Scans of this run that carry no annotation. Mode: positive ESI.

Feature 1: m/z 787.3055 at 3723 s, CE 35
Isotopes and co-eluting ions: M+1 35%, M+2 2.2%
(276.3332, 16)
(277.2441, 134)
(345.2944, 12)
(362.4011, 12)
(363.2536, 50)
(380.2051, 53)
(381.2111, 250)
(423.3863, 24)
(459.2206, 12)
(492.2870, 53)
(493.3615, 186)
(510.4324, 82)
(511.3497, 227)
(528.3186, 46)
(529.3578, 185)
(553.3431, 31)
(563.3753, 16)
(580.4255, 13)
(581.3460, 62)
(638.3537, 15)
(639.3417, 92)
(656.4792, 305)
(657.3170, 999)
(658.3317, 19)
(710.4905, 14)
(711.3450, 50)
(768.4316, 61)
(769.4399, 167)

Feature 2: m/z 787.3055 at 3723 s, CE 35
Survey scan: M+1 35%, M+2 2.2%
(259.1501, 11)
(277.2175, 105)
(278.2356, 11)
(363.3159, 43)
(380.4152, 17)
(381.2344, 245)
(382.3031, 26)
(423.3501, 20)
(447.2362, 11)
(493.2611, 185)
(494.3071, 22)
(511.2336, 272)
(512.3106, 33)
(529.3610, 183)
(530.3913, 21)
(553.3398, 23)
(563.3729, 11)
(581.3000, 52)
(639.3812, 73)
(640.3578, 13)
(657.2827, 999)
(658.2936, 119)
(711.2896, 54)
(769.3719, 170)
(770.4310, 39)

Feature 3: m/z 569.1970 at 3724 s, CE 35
(162.9768, 33)
(181.0863, 83)
(217.0897, 37)
(235.1623, 56)
(241.2417, 44)
(273.2545, 107)
(275.1810, 119)
(277.2003, 61)
(293.1025, 38)
(317.3715, 125)
(319.2872, 31)
(359.3975, 20)
(371.4448, 21)
(387.2911, 31)
(403.1971, 282)
(404.3883, 30)
(405.3187, 189)
(420.2566, 27)
(421.3104, 285)
(439.0638, 47)
(475.3977, 177)
(493.3650, 32)
(505.4101, 22)
(507.4318, 46)
(523.3327, 40)
(533.4129, 40)
(550.5463, 204)
(551.3009, 999)

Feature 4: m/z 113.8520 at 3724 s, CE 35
(68.0227, 226)
(78.8243, 254)
(93.0642, 571)
(94.9086, 999)

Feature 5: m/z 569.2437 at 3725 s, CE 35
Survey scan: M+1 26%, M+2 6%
(163.0284, 20)
(180.9825, 68)
(217.1652, 26)
(235.0537, 35)
(241.1835, 31)
(273.2006, 66)
(275.1567, 74)
(277.1409, 54)
(293.1627, 21)
(295.2339, 13)
(311.2250, 14)
(317.2460, 84)
(319.3320, 21)
(371.3204, 12)
(387.3201, 17)
(403.3013, 183)
(404.4687, 24)
(405.2928, 121)
(421.2558, 195)
(439.0932, 53)
(475.3040, 117)
(493.2827, 27)
(505.4367, 22)
(507.4357, 29)
(523.3074, 25)
(533.3716, 34)
(551.2330, 999)
(552.2233, 23)

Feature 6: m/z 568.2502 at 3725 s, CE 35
(207.9635, 81)
(419.4409, 92)
(504.2897, 72)
(506.3681, 74)
(549.4517, 999)

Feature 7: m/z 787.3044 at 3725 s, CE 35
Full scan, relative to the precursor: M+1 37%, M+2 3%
(259.1489, 14)
(277.1876, 109)
(305.1803, 10)
(329.2119, 11)
(362.3083, 12)
(363.1456, 52)
(380.1481, 53)
(381.1855, 233)
(423.2751, 30)
(492.2606, 44)
(493.3049, 167)
(510.3715, 68)
(511.3093, 206)
(528.3123, 42)
(529.3173, 161)
(553.4514, 26)
(563.3441, 15)
(580.4277, 11)
(581.3824, 57)
(638.4076, 16)
(639.4398, 79)
(656.3404, 229)
(657.2997, 999)
(658.3044, 15)
(710.7731, 18)
(711.4589, 40)
(768.3542, 37)
(769.3362, 166)

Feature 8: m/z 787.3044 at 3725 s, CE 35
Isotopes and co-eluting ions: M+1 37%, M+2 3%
(259.1866, 10)
(277.2607, 98)
(278.2811, 11)
(363.1978, 45)
(380.4164, 18)
(381.2650, 234)
(382.2564, 24)
(423.3718, 22)
(493.2719, 192)
(494.2913, 23)
(511.2308, 277)
(512.3538, 36)
(529.3531, 166)
(530.4014, 19)
(553.3728, 18)
(563.4026, 13)
(581.3203, 43)
(639.3658, 78)
(657.2966, 999)
(658.3050, 96)
(711.3312, 46)
(769.3479, 166)
(770.4227, 37)

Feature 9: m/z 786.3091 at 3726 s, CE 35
(276.0317, 50)
(277.2238, 111)
(362.2014, 53)
(363.2629, 13)
(380.1801, 236)
(381.2262, 60)
(423.3767, 19)
(491.2540, 28)
(492.2795, 200)
(509.1743, 43)
(510.2432, 273)
(511.3007, 24)
(527.6642, 32)
(528.3725, 164)
(529.3483, 46)
(552.3568, 20)
(580.3178, 43)
(581.3594, 36)
(637.6264, 21)
(638.3625, 80)
(639.4252, 25)
(655.5714, 144)
(656.3267, 999)
(657.3503, 264)
(710.3091, 48)
(711.4048, 14)
(767.6265, 59)
(768.3582, 201)

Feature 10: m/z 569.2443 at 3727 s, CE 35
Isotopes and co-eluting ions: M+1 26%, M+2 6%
(162.9232, 20)
(180.9468, 62)
(217.1229, 25)
(235.1595, 38)
(241.2374, 32)
(259.2603, 11)
(273.1236, 65)
(275.2084, 76)
(277.1815, 54)
(293.2299, 21)
(295.3221, 14)
(311.2555, 14)
(317.2747, 80)
(319.3589, 18)
(387.3569, 20)
(403.2963, 195)
(404.4868, 16)
(405.3014, 128)
(421.2585, 190)
(439.2015, 50)
(475.3630, 112)
(493.3517, 25)
(505.3217, 15)
(507.4216, 30)
(523.3121, 27)
(533.3442, 30)
(551.2695, 999)
(552.2567, 24)

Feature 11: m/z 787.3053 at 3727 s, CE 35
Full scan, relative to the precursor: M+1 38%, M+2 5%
(259.1553, 10)
(277.2109, 108)
(278.3122, 11)
(363.2129, 45)
(380.1616, 11)
(381.2358, 253)
(382.2895, 21)
(423.4199, 24)
(493.3002, 179)
(494.3928, 22)
(511.2431, 277)
(512.2622, 30)
(529.3239, 147)
(530.4034, 14)
(553.3565, 21)
(563.3401, 13)
(581.2958, 48)
(639.3453, 67)
(657.3060, 999)
(658.3199, 83)
(711.2646, 52)
(769.3875, 162)
(770.3112, 29)

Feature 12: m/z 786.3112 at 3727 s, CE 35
(276.2622, 61)
(277.2666, 126)
(362.2506, 49)
(379.3247, 37)
(380.2094, 284)
(381.1816, 70)
(422.4875, 14)
(423.4539, 21)
(491.3593, 39)
(492.2320, 215)
(509.1699, 45)
(510.1966, 275)
(511.4615, 34)
(527.6733, 32)
(528.3795, 145)
(529.4031, 48)
(552.3875, 24)
(580.2762, 38)
(581.3653, 30)
(638.3433, 98)
(639.4812, 20)
(655.7904, 363)
(656.3961, 999)
(657.3071, 292)
(709.6202, 14)
(710.3563, 55)
(767.4269, 36)
(768.4120, 220)

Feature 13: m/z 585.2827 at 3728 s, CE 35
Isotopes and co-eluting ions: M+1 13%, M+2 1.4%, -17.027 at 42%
(261.2864, 49)
(275.2498, 126)
(306.9647, 58)
(309.1879, 172)
(311.2202, 92)
(327.1227, 159)
(329.3171, 72)
(333.1641, 54)
(365.3028, 223)
(405.2859, 144)
(419.4118, 108)
(423.2698, 98)
(430.1684, 381)
(436.7335, 171)
(437.3734, 507)
(454.7189, 150)
(455.3898, 436)
(456.2925, 139)
(457.2743, 155)
(477.2166, 999)
(491.3694, 139)
(508.5777, 129)
(509.4086, 303)
(519.7495, 76)
(541.3774, 109)
(553.2419, 538)
(566.4565, 275)
(567.3126, 719)

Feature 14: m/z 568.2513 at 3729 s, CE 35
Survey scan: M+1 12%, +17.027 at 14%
(251.9398, 395)
(253.1371, 395)
(369.0850, 434)
(419.7361, 571)
(437.3399, 647)
(474.3522, 396)
(491.5790, 895)
(521.9477, 469)
(549.4373, 999)

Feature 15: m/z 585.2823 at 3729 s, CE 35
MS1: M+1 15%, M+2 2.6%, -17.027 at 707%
(275.2437, 105)
(277.0878, 84)
(309.0199, 294)
(311.1535, 186)
(327.1970, 167)
(329.2213, 73)
(347.0523, 115)
(365.4180, 181)
(405.1700, 208)
(419.3095, 197)
(423.3135, 105)
(429.3691, 219)
(430.3399, 345)
(431.3740, 81)
(436.4709, 149)
(437.2539, 636)
(455.2173, 666)
(456.1433, 204)
(457.3433, 143)
(476.7788, 497)
(477.4255, 999)
(491.2253, 116)
(508.4632, 83)
(509.4022, 358)
(551.9322, 85)
(553.2083, 615)
(566.3391, 510)
(567.2646, 791)

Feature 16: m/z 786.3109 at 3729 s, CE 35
(276.1248, 44)
(277.2838, 68)
(362.2145, 36)
(379.1706, 21)
(380.1604, 200)
(381.2083, 49)
(423.3316, 16)
(491.2807, 22)
(492.2379, 165)
(509.2103, 28)
(510.2464, 215)
(511.3563, 23)
(528.2817, 135)
(529.3446, 35)
(552.3192, 14)
(553.3326, 11)
(580.2764, 39)
(581.2758, 22)
(638.3770, 62)
(639.4587, 19)
(656.2382, 999)
(657.3528, 235)
(709.4578, 10)
(710.3185, 43)
(711.3723, 11)
(767.4641, 41)
(768.4070, 130)

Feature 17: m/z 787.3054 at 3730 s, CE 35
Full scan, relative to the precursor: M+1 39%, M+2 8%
(277.0914, 104)
(278.1836, 53)
(363.1776, 36)
(364.2573, 24)
(381.1970, 211)
(382.1525, 123)
(383.1783, 49)
(493.3163, 128)
(494.2812, 128)
(495.2833, 44)
(511.2263, 169)
(512.2417, 182)
(513.2950, 62)
(529.3585, 77)
(530.3300, 125)
(531.3533, 34)
(554.4145, 18)
(582.3561, 40)
(639.3161, 19)
(640.4111, 67)
(641.4286, 30)
(656.7383, 22)
(657.5823, 274)
(658.3865, 999)
(659.3121, 325)
(712.2564, 67)
(770.3172, 208)
(771.4255, 90)

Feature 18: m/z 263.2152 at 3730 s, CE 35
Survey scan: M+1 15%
(80.9419, 84)
(82.9548, 56)
(84.9234, 527)
(92.9700, 56)
(94.9606, 108)
(96.9424, 100)
(106.9590, 56)
(108.9532, 111)
(111.0052, 58)
(121.0221, 68)
(122.9685, 120)
(125.0004, 152)
(132.9582, 38)
(134.9787, 46)
(137.0182, 305)
(139.0239, 131)
(150.9217, 210)
(165.0658, 145)
(175.1061, 31)
(177.0312, 31)
(179.1477, 69)
(206.1104, 34)
(207.1024, 999)
(219.2625, 220)
(221.1565, 146)
(233.1808, 158)
(235.2546, 605)
(245.2381, 274)

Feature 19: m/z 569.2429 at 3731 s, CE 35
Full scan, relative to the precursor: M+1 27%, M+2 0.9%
(162.9712, 36)
(181.0807, 83)
(217.0216, 38)
(235.1039, 57)
(241.1413, 44)
(273.1642, 100)
(275.2196, 122)
(277.2068, 70)
(293.1534, 32)
(295.3244, 25)
(299.2559, 23)
(317.3665, 107)
(319.3266, 31)
(375.2982, 19)
(387.3776, 28)
(403.2472, 268)
(404.4629, 33)
(405.2894, 186)
(421.1828, 287)
(439.2258, 39)
(475.3115, 162)
(493.3071, 40)
(505.4289, 25)
(507.4674, 36)
(523.3970, 42)
(533.4532, 46)
(550.5030, 198)
(551.3090, 999)

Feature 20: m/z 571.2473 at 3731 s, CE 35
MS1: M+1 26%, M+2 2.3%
(180.9875, 61)
(183.0673, 48)
(241.1791, 32)
(274.1458, 39)
(275.1562, 84)
(276.2248, 45)
(277.1579, 103)
(317.3708, 31)
(318.2710, 47)
(319.2485, 80)
(403.2456, 35)
(404.3487, 110)
(405.3038, 203)
(406.3746, 104)
(407.3567, 122)
(421.4233, 50)
(422.3010, 90)
(423.3485, 242)
(440.1511, 30)
(441.2100, 137)
(476.2989, 43)
(477.3221, 130)
(495.3538, 46)
(507.4296, 30)
(509.4595, 30)
(535.3578, 32)
(552.1949, 380)
(553.3586, 999)

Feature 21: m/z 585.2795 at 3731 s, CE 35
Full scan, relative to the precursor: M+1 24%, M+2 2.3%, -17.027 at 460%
(181.0693, 56)
(275.2384, 131)
(277.1795, 71)
(309.1889, 215)
(311.1676, 97)
(327.1036, 59)
(347.2487, 102)
(365.2051, 184)
(405.2858, 146)
(419.2349, 145)
(423.2838, 147)
(429.4238, 168)
(430.3621, 362)
(431.3648, 68)
(437.2910, 566)
(455.3335, 370)
(456.3429, 126)
(457.1846, 110)
(477.2376, 999)
(480.3435, 67)
(491.1697, 89)
(509.3650, 318)
(520.0837, 54)
(549.3358, 50)
(552.5078, 109)
(553.2649, 402)
(566.2762, 304)
(567.2975, 857)

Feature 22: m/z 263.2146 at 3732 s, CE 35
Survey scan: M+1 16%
(80.9564, 69)
(82.8982, 52)
(84.8779, 735)
(92.9341, 36)
(94.9663, 106)
(96.9410, 139)
(107.0119, 54)
(108.8970, 88)
(110.9908, 39)
(121.0181, 65)
(122.8299, 114)
(125.0105, 150)
(133.0444, 36)
(135.0768, 49)
(137.0594, 258)
(139.0372, 96)
(149.0420, 39)
(151.0779, 199)
(163.0874, 31)
(165.0950, 107)
(179.1342, 55)
(205.2097, 28)
(207.1038, 999)
(219.2293, 174)
(221.2682, 130)
(233.2056, 197)
(235.1775, 589)
(245.1295, 239)

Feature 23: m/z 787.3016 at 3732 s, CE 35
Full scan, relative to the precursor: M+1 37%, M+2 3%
(277.1682, 100)
(278.1413, 42)
(363.2952, 44)
(381.1718, 214)
(382.1721, 125)
(383.2408, 45)
(424.4183, 21)
(493.2487, 122)
(494.2712, 129)
(495.3019, 29)
(511.2422, 176)
(512.2278, 180)
(513.3497, 55)
(529.3774, 62)
(530.3589, 125)
(531.3078, 36)
(554.3347, 18)
(582.3409, 39)
(583.3045, 19)
(639.6987, 31)
(640.3911, 64)
(641.4380, 34)
(657.4212, 256)
(658.3427, 999)
(659.3339, 365)
(712.2770, 59)
(770.3813, 194)
(771.3403, 68)

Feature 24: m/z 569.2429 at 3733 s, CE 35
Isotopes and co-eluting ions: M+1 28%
(163.0369, 33)
(180.9989, 102)
(217.1004, 39)
(235.0792, 60)
(241.2885, 56)
(273.1463, 102)
(275.2352, 123)
(277.2347, 69)
(293.1418, 45)
(299.3107, 21)
(311.1340, 20)
(317.3589, 122)
(319.3273, 33)
(371.2372, 18)
(375.3671, 19)
(387.3177, 26)
(403.2571, 288)
(405.2761, 196)
(421.3016, 288)
(439.1143, 47)
(475.2460, 179)
(493.2926, 42)
(505.3504, 23)
(507.4536, 54)
(523.4390, 34)
(533.3586, 50)
(550.5248, 180)
(551.3209, 999)

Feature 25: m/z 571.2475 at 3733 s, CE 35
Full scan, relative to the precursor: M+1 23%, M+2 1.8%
(181.0565, 82)
(183.0302, 38)
(241.1379, 40)
(273.2355, 34)
(274.2112, 49)
(275.2239, 100)
(276.2006, 77)
(277.1432, 134)
(317.2710, 38)
(318.2309, 74)
(319.3034, 55)
(403.2879, 45)
(404.2708, 174)
(405.2784, 205)
(406.2900, 142)
(407.3494, 122)
(421.2229, 68)
(422.2678, 213)
(423.3386, 234)
(440.1960, 50)
(441.2051, 134)
(476.3196, 119)
(477.3583, 128)
(495.3655, 57)
(509.4348, 32)
(535.3824, 40)
(552.2405, 999)
(553.2776, 991)

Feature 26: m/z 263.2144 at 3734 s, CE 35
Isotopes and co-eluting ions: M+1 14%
(80.9244, 82)
(82.9591, 58)
(92.9547, 32)
(94.9959, 118)
(97.0089, 189)
(106.9990, 38)
(109.0299, 113)
(110.9929, 47)
(121.0117, 69)
(123.0061, 121)
(125.0692, 163)
(133.0417, 31)
(135.0379, 46)
(137.0508, 267)
(138.9052, 102)
(149.0258, 32)
(150.9956, 215)
(163.1608, 32)
(165.0001, 127)
(177.1049, 33)
(179.1040, 63)
(207.1019, 999)
(219.1352, 174)
(221.2439, 161)
(233.1681, 228)
(234.2542, 35)
(235.2085, 652)
(245.2361, 258)

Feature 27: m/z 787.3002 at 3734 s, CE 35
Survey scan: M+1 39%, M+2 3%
(277.1489, 77)
(278.2112, 37)
(363.1462, 34)
(364.2243, 16)
(381.1888, 212)
(382.2421, 107)
(383.2053, 41)
(493.2375, 89)
(494.2679, 113)
(495.3823, 36)
(510.1638, 19)
(511.2684, 149)
(512.2617, 163)
(513.2906, 54)
(529.3132, 74)
(530.3450, 103)
(531.4540, 28)
(582.3272, 31)
(583.3721, 21)
(640.4456, 75)
(641.4307, 42)
(657.4488, 206)
(658.3544, 999)
(659.3391, 461)
(712.3578, 49)
(713.3757, 29)
(770.3669, 183)
(771.4365, 82)

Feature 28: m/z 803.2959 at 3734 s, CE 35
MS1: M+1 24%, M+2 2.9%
(439.1719, 11)
(493.2928, 19)
(551.2549, 20)
(569.4073, 12)
(578.5694, 42)
(579.3293, 109)
(585.3666, 19)
(596.2361, 61)
(597.2889, 75)
(654.3000, 179)
(655.3432, 999)
(656.1511, 19)
(671.5971, 49)
(672.4192, 259)
(673.2866, 615)
(708.8122, 11)
(709.4671, 19)
(726.2014, 33)
(727.3177, 110)
(767.4388, 10)
(784.4751, 39)
(785.3345, 102)

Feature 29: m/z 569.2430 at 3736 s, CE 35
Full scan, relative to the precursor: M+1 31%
(163.0045, 27)
(181.0880, 89)
(217.1445, 35)
(235.1225, 57)
(241.1645, 47)
(273.2075, 99)
(275.2711, 117)
(277.1313, 56)
(293.2841, 29)
(317.3127, 111)
(319.1937, 33)
(371.3591, 23)
(387.2925, 23)
(402.4964, 26)
(403.3171, 257)
(404.4125, 27)
(405.2525, 174)
(420.4203, 24)
(421.2798, 248)
(439.2377, 42)
(475.2808, 176)
(493.3387, 33)
(505.2990, 21)
(507.3611, 38)
(523.2028, 37)
(533.4371, 40)
(550.2614, 119)
(551.2728, 999)

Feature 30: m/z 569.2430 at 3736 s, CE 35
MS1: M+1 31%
(181.0392, 57)
(182.0816, 29)
(235.1217, 28)
(273.2476, 33)
(274.1714, 51)
(275.1532, 57)
(276.2315, 54)
(277.1310, 83)
(295.2867, 32)
(317.2766, 32)
(318.2185, 56)
(319.3145, 35)
(403.4009, 57)
(404.3242, 147)
(405.3049, 128)
(406.2754, 117)
(407.3085, 63)
(421.2310, 52)
(422.2750, 188)
(423.3068, 137)
(440.0946, 53)
(441.3289, 92)
(476.3048, 108)
(477.3860, 53)
(495.3391, 30)
(535.2869, 27)
(552.2597, 999)
(553.3427, 441)

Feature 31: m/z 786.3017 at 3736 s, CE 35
(276.1244, 41)
(277.2299, 76)
(328.2101, 15)
(329.3503, 18)
(362.2900, 31)
(380.2147, 185)
(381.1657, 38)
(422.3796, 21)
(423.3452, 16)
(458.2996, 15)
(491.2974, 45)
(492.3192, 170)
(509.4379, 43)
(510.2697, 126)
(511.3344, 21)
(528.2663, 101)
(529.3008, 15)
(562.2766, 15)
(580.3774, 51)
(581.3922, 22)
(637.6552, 15)
(638.4059, 95)
(655.5081, 167)
(656.3177, 999)
(657.3467, 289)
(710.4071, 51)
(767.7071, 76)
(768.3542, 148)

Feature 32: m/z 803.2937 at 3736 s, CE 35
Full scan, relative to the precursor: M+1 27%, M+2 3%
(439.1960, 14)
(493.3986, 18)
(551.3361, 12)
(578.3032, 28)
(579.3082, 146)
(580.4017, 12)
(585.4456, 14)
(596.2526, 49)
(597.2743, 88)
(654.3132, 175)
(655.4153, 999)
(671.7430, 54)
(672.4851, 237)
(673.3792, 702)
(708.9669, 11)
(726.2568, 42)
(727.2618, 115)
(784.3286, 42)
(785.3922, 146)

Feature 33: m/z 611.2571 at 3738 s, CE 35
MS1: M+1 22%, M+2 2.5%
(247.0058, 50)
(249.1316, 13)
(275.0795, 12)
(283.2592, 26)
(293.1549, 35)
(301.1929, 98)
(319.3163, 67)
(353.2617, 18)
(359.3307, 60)
(377.3344, 67)
(397.3236, 12)
(413.3891, 27)
(431.2906, 142)
(461.2988, 12)
(463.2350, 197)
(473.1678, 25)
(489.3455, 31)
(491.4254, 52)
(507.3843, 65)
(517.3289, 52)
(535.2634, 999)
(536.2001, 18)
(549.4083, 22)
(565.2972, 36)
(566.6155, 36)
(567.4728, 167)
(575.4053, 95)
(593.3012, 190)

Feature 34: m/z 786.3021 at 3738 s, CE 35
(276.0391, 18)
(277.2190, 38)
(328.3638, 59)
(329.3464, 68)
(362.0980, 13)
(380.2466, 84)
(381.2932, 31)
(423.5014, 23)
(457.4462, 35)
(492.2468, 91)
(510.1248, 122)
(511.3762, 26)
(528.3043, 66)
(529.3776, 12)
(552.3714, 13)
(580.3176, 37)
(581.4187, 15)
(586.2776, 27)
(587.4525, 19)
(637.4083, 13)
(638.3790, 84)
(639.4505, 18)
(655.4864, 144)
(656.3629, 999)
(657.3341, 227)
(710.3796, 33)
(767.3280, 23)
(768.4333, 73)

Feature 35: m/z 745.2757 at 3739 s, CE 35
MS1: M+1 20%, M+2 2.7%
(259.2906, 25)
(335.2244, 32)
(367.2259, 15)
(381.2795, 41)
(475.1851, 10)
(493.2949, 50)
(553.3622, 51)
(579.3657, 12)
(596.5040, 33)
(597.2930, 141)
(614.4862, 234)
(615.2794, 999)
(616.3762, 19)
(726.3559, 27)
(727.3146, 69)

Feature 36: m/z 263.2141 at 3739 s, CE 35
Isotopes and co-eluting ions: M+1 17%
(80.9007, 75)
(82.9093, 63)
(84.8713, 398)
(85.9162, 38)
(94.9851, 97)
(97.0222, 137)
(107.0219, 41)
(108.9399, 80)
(121.0328, 49)
(122.9273, 102)
(124.9324, 157)
(135.0144, 47)
(136.9398, 252)
(137.9942, 38)
(138.9967, 110)
(151.0228, 182)
(165.0682, 118)
(179.1631, 74)
(207.1582, 999)
(208.1653, 237)
(219.1676, 137)
(220.1983, 42)
(221.1899, 114)
(233.2215, 130)
(234.2021, 62)
(235.2088, 496)
(236.2533, 165)
(245.1828, 177)

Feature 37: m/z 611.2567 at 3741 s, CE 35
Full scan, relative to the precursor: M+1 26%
(247.1063, 48)
(273.2437, 15)
(283.3170, 26)
(293.2094, 38)
(301.2424, 119)
(319.3867, 67)
(345.2936, 18)
(353.2589, 25)
(359.2183, 89)
(377.3384, 68)
(413.2031, 23)
(431.2707, 135)
(463.2806, 232)
(473.1558, 30)
(481.2806, 16)
(489.2217, 39)
(491.3510, 68)
(507.3589, 48)
(517.3257, 41)
(534.5866, 135)
(535.3039, 999)
(549.3917, 30)
(565.3007, 33)
(566.5449, 42)
(567.4740, 194)
(575.2458, 62)
(592.6188, 41)
(593.3846, 172)

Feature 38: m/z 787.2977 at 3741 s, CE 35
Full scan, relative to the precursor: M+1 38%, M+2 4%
(277.1767, 25)
(329.2344, 133)
(330.3210, 22)
(363.2890, 10)
(381.1765, 51)
(423.3713, 11)
(457.2570, 79)
(458.3436, 19)
(493.2905, 38)
(511.2551, 97)
(512.3528, 21)
(529.3773, 30)
(563.2245, 18)
(569.3212, 15)
(581.3417, 51)
(587.2702, 76)
(588.2905, 23)
(639.3657, 79)
(640.3777, 13)
(657.3215, 999)
(658.3326, 169)
(711.2744, 26)
(769.3636, 67)
(770.3936, 14)

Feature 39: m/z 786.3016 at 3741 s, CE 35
(277.1906, 18)
(328.2303, 58)
(329.3419, 77)
(380.2240, 39)
(456.3889, 44)
(457.2595, 45)
(476.3287, 12)
(492.3299, 31)
(510.2587, 57)
(511.3869, 33)
(528.3676, 23)
(562.2515, 18)
(563.2533, 12)
(580.2737, 49)
(581.3217, 21)
(586.4380, 36)
(587.4438, 24)
(637.4417, 13)
(638.3738, 70)
(639.4969, 23)
(655.5479, 172)
(656.3354, 999)
(657.4015, 242)
(710.4379, 40)
(767.4127, 17)
(768.3583, 44)

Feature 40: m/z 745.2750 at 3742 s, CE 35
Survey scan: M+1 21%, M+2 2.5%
(259.2498, 16)
(335.3079, 25)
(363.1431, 16)
(367.1568, 15)
(381.2143, 50)
(493.3954, 39)
(552.5049, 17)
(553.3235, 70)
(579.1506, 15)
(596.3118, 19)
(597.2996, 158)
(614.4352, 225)
(615.3024, 999)
(616.1910, 12)
(726.2722, 20)
(727.3736, 83)

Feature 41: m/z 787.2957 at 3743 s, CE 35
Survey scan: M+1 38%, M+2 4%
(277.2675, 22)
(328.3671, 19)
(329.2688, 173)
(373.4037, 11)
(381.2699, 32)
(423.3632, 13)
(456.5460, 17)
(457.2927, 93)
(477.3862, 12)
(493.2690, 23)
(510.1994, 12)
(511.3738, 81)
(529.3484, 16)
(553.3723, 14)
(563.4466, 19)
(569.2243, 23)
(580.2680, 10)
(581.3245, 67)
(586.4520, 19)
(587.3275, 88)
(638.5269, 29)
(639.3826, 82)
(656.5161, 338)
(657.3655, 999)
(658.3630, 17)
(711.3864, 26)
(768.5239, 23)
(769.4594, 46)

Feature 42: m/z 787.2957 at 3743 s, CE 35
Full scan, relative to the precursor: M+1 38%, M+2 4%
(277.1672, 12)
(329.2308, 130)
(330.2584, 25)
(381.2165, 24)
(457.2623, 81)
(458.3469, 18)
(477.2894, 11)
(493.2292, 20)
(511.3528, 58)
(512.3720, 15)
(529.2997, 14)
(553.3951, 11)
(563.3843, 20)
(569.3404, 20)
(581.2933, 50)
(587.2867, 78)
(588.3741, 20)
(639.3895, 74)
(657.3251, 999)
(658.3388, 96)
(711.2591, 25)
(769.3356, 47)
(770.4531, 11)

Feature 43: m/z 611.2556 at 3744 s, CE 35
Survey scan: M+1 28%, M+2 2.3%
(247.1469, 41)
(259.0768, 15)
(283.2531, 24)
(293.0497, 37)
(301.2951, 78)
(319.3362, 57)
(353.3144, 25)
(359.3417, 66)
(377.3324, 66)
(385.3704, 17)
(413.3691, 27)
(431.2188, 136)
(463.2932, 193)
(471.3732, 14)
(473.0304, 35)
(481.3936, 16)
(489.3420, 32)
(491.4434, 55)
(507.4345, 55)
(517.3400, 50)
(535.2501, 999)
(536.0961, 16)
(565.3534, 30)
(566.5043, 25)
(567.3777, 187)
(575.4560, 67)
(592.8706, 61)
(593.5048, 116)

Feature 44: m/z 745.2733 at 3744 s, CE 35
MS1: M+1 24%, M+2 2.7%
(259.2001, 13)
(335.1445, 23)
(363.0653, 16)
(367.1656, 14)
(381.2270, 40)
(493.3212, 42)
(553.3625, 50)
(579.2972, 12)
(596.0880, 16)
(597.2310, 156)
(614.3940, 179)
(615.2631, 999)
(616.2314, 10)
(726.0966, 18)
(727.3836, 86)

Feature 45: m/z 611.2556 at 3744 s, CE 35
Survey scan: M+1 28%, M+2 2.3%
(247.0633, 58)
(293.2238, 38)
(301.2230, 95)
(302.1953, 39)
(319.2085, 83)
(320.3691, 29)
(359.2639, 76)
(360.3369, 36)
(377.3546, 52)
(378.2786, 29)
(413.2734, 28)
(431.2809, 148)
(432.2556, 48)
(463.2673, 190)
(464.2873, 103)
(473.2894, 30)
(491.3397, 50)
(507.4173, 46)
(508.4116, 35)
(517.2962, 43)
(535.3004, 999)
(536.3307, 539)
(567.4121, 242)
(568.3611, 120)
(575.3040, 67)
(576.4244, 52)
(593.3023, 185)
(594.3660, 111)

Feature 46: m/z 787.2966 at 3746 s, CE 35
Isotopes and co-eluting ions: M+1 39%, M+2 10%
(277.2405, 20)
(328.2764, 17)
(329.2501, 180)
(381.2188, 23)
(423.3970, 14)
(457.3038, 99)
(477.3672, 13)
(493.2723, 19)
(510.4666, 13)
(511.3240, 64)
(529.3991, 12)
(553.3624, 11)
(563.3902, 23)
(569.3331, 22)
(580.4857, 11)
(581.3423, 61)
(586.4583, 20)
(587.3843, 92)
(638.4909, 26)
(639.4071, 88)
(656.5472, 339)
(657.3666, 999)
(658.2755, 22)
(711.4127, 23)
(768.5364, 20)
(769.4914, 40)

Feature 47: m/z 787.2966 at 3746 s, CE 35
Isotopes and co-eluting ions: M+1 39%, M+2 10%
(277.3008, 12)
(329.2781, 139)
(330.3160, 23)
(381.2505, 18)
(457.3022, 85)
(458.3297, 19)
(493.3697, 13)
(511.3361, 57)
(512.3582, 15)
(529.4084, 11)
(563.3436, 16)
(569.3146, 15)
(581.2994, 50)
(587.3173, 75)
(588.3447, 21)
(639.4068, 80)
(657.3390, 999)
(658.3138, 81)
(711.2969, 24)
(769.3298, 45)

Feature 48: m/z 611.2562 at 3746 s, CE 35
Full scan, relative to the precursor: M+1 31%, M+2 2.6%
(247.0159, 63)
(283.3059, 35)
(293.1867, 56)
(301.2387, 115)
(302.2966, 39)
(319.2994, 86)
(359.2817, 63)
(377.3081, 79)
(413.3220, 34)
(431.2322, 167)
(432.2867, 66)
(463.3132, 199)
(464.2623, 115)
(473.2526, 39)
(489.2648, 35)
(491.3351, 49)
(492.4540, 33)
(507.2882, 68)
(508.3434, 34)
(517.3228, 38)
(535.2450, 999)
(536.2886, 519)
(567.3616, 226)
(568.4507, 106)
(575.3125, 101)
(576.4387, 44)
(593.3156, 216)
(594.3542, 111)

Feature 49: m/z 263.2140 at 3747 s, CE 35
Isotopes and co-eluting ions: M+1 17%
(80.9851, 62)
(82.9417, 55)
(85.9365, 60)
(94.8980, 109)
(96.9061, 160)
(109.0545, 77)
(120.9594, 70)
(122.9624, 120)
(125.0568, 120)
(135.0018, 43)
(136.9210, 273)
(138.0568, 43)
(139.0507, 126)
(151.0487, 220)
(165.0189, 119)
(179.1823, 54)
(207.1470, 999)
(208.2051, 260)
(219.1918, 164)
(220.1824, 46)
(221.1758, 106)
(222.2303, 43)
(233.2294, 113)
(234.2122, 57)
(235.2119, 494)
(236.2189, 179)
(245.2509, 176)
(246.2312, 77)

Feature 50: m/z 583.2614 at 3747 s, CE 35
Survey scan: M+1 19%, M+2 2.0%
(177.0193, 24)
(195.0381, 64)
(241.2340, 27)
(273.0038, 50)
(275.2327, 52)
(291.2284, 29)
(317.2768, 117)
(319.3470, 32)
(345.3275, 27)
(387.2546, 28)
(404.1749, 24)
(405.3140, 133)
(416.4011, 52)
(417.3575, 286)
(429.3961, 37)
(435.2993, 399)
(453.2051, 59)
(455.2191, 32)
(475.3401, 142)
(493.3028, 47)
(507.2905, 38)
(518.1525, 39)
(519.3976, 23)
(521.4073, 32)
(527.4927, 97)
(547.2255, 83)
(564.5159, 150)
(565.4020, 999)

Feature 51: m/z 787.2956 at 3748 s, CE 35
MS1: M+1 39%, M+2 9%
(277.2280, 17)
(329.2845, 160)
(381.2929, 17)
(423.4615, 10)
(456.4231, 17)
(457.3253, 99)
(477.4658, 11)
(493.3967, 13)
(510.4434, 12)
(511.3338, 72)
(529.4006, 11)
(553.4304, 11)
(563.2417, 27)
(569.4587, 18)
(580.4805, 11)
(581.4083, 59)
(586.4578, 18)
(587.3191, 88)
(638.4203, 19)
(639.3935, 93)
(656.6459, 412)
(657.3966, 999)
(658.4287, 16)
(711.4128, 22)
(768.5414, 19)
(769.3985, 42)

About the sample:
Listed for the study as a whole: Petroselinum crispum, blank sample
Mass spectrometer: LTQ-FT (Thermo Fisher Scientific)
Run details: tissue: root; treatment: cultivation shelf grown, 15N labeled; cultivar: Paramount
Data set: LC-MS analysis of parsley
